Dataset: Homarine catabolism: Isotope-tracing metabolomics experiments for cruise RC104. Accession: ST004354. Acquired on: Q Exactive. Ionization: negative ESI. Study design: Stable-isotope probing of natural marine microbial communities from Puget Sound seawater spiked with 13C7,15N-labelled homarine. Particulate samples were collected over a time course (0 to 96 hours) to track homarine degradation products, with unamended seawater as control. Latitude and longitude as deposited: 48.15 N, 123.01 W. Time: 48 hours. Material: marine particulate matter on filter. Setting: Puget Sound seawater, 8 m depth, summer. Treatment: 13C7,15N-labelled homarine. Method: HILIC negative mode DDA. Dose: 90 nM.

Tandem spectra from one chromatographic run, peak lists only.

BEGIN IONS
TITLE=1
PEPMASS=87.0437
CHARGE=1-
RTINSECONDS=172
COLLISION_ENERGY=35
50.911 3
65.930 3
87.044 100
END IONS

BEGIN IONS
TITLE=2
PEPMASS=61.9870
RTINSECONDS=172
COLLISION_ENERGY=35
60.992 1
61.987 100
61.995 47
END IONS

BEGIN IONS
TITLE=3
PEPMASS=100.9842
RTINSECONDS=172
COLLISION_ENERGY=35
56.995 100
58.029 19
60.992 65
66.087 8
66.092 9
68.890 10
76.917 8
84.950 10
END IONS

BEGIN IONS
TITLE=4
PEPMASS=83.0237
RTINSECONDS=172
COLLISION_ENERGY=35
66.958 60
83.024 100
END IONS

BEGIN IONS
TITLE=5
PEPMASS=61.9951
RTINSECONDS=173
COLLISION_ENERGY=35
60.992 1
61.987 100
61.995 48
END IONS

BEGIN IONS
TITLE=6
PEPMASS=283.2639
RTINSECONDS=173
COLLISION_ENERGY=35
283.264 100
END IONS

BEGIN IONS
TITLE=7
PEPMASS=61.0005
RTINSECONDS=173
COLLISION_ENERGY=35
60.992 100
END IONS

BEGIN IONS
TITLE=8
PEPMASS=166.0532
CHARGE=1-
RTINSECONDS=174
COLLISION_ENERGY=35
79.956 47
80.964 3
166.053 100
END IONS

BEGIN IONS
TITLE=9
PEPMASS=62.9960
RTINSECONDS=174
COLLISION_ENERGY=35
60.992 1
62.996 100
END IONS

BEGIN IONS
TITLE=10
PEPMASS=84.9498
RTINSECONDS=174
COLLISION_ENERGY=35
68.955 5
84.950 100
END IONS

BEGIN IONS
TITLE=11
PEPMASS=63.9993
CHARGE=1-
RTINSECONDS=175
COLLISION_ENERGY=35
50.243 3
61.100 2
63.999 100
END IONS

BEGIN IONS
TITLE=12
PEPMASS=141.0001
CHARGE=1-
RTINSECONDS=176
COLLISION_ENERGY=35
51.904 7
59.013 22
63.961 45
65.929 10
69.033 11
74.993 100
141.000 41
END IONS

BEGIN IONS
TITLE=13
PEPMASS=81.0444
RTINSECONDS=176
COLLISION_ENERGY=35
64.018 5
65.013 20
69.032 1
81.045 100
END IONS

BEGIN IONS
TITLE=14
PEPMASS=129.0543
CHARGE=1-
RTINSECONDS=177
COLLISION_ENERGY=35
59.012 50
72.024 49
85.065 73
129.054 100
END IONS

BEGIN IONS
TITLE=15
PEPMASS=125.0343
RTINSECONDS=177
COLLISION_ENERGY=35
79.956 3
96.959 100
125.034 10
END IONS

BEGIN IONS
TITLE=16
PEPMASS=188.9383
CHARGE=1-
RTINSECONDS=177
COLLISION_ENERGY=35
56.995 90
59.984 20
82.953 10
83.049 5
85.008 2
87.008 2
105.014 3
162.959 4
188.938 100
END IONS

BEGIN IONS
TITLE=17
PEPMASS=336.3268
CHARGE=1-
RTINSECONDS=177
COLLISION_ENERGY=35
56.929 2
58.029 4
100.880 2
124.990 4
295.907 3
336.327 100
END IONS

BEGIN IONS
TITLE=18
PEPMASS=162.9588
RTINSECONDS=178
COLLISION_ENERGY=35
56.995 100
121.051 9
122.966 41
136.050 3
140.977 30
162.959 10
END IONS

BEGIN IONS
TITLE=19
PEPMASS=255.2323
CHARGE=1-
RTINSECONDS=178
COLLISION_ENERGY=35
255.233 100
END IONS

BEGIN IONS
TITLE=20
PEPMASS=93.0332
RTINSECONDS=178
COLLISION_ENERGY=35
54.060 1
65.013 2
65.038 2
65.997 2
66.017 1
70.918 1
73.010 4
74.990 1
74.994 1
84.932 1
93.033 100
END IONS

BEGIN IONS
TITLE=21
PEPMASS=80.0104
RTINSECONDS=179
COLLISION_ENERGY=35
57.937 76
61.969 100
64.863 73
65.145 63
72.294 73
END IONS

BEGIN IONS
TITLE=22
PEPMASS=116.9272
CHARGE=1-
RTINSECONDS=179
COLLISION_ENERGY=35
71.049 1
73.028 1
90.008 1
99.924 19
116.927 100
END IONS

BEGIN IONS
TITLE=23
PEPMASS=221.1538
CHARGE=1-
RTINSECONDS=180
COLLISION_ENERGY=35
56.994 1
60.978 1
71.990 1
121.028 1
127.075 1
130.887 1
138.974 1
151.075 1
205.123 1
207.139 1
208.915 1
221.154 100
END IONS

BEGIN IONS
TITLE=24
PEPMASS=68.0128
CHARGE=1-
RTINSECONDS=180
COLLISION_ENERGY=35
50.002 33
51.679 2
52.061 1
55.062 1
57.922 1
63.289 2
65.997 3
68.013 100
END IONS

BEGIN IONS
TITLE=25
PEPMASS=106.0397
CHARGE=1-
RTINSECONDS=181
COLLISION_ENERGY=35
59.995 4
64.018 10
65.013 13
76.932 1
79.029 1
100.900 1
106.040 100
END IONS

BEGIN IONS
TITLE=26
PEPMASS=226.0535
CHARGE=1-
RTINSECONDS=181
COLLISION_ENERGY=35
57.033 100
61.987 7
63.961 4
64.969 3
92.049 10
93.033 5
114.934 3
122.956 3
141.001 28
151.994 3
156.011 97
159.031 3
198.186 4
204.127 3
208.169 3
216.197 18
226.054 67
END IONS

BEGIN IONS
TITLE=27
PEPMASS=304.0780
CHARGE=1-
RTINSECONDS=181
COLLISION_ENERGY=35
61.987 100
66.020 17
71.886 19
75.108 19
127.847 16
200.185 15
223.054 34
229.879 15
END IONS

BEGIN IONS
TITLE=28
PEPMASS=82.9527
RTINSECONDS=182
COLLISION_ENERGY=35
66.958 5
82.953 100
END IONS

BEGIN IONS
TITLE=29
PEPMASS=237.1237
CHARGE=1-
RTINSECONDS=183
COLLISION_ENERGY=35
51.919 1
58.919 1
60.949 1
150.128 1
177.821 1
179.107 1
187.889 1
193.134 7
237.124 100
END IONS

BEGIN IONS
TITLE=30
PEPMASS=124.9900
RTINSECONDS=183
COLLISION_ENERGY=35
79.956 2
96.959 100
124.990 45
END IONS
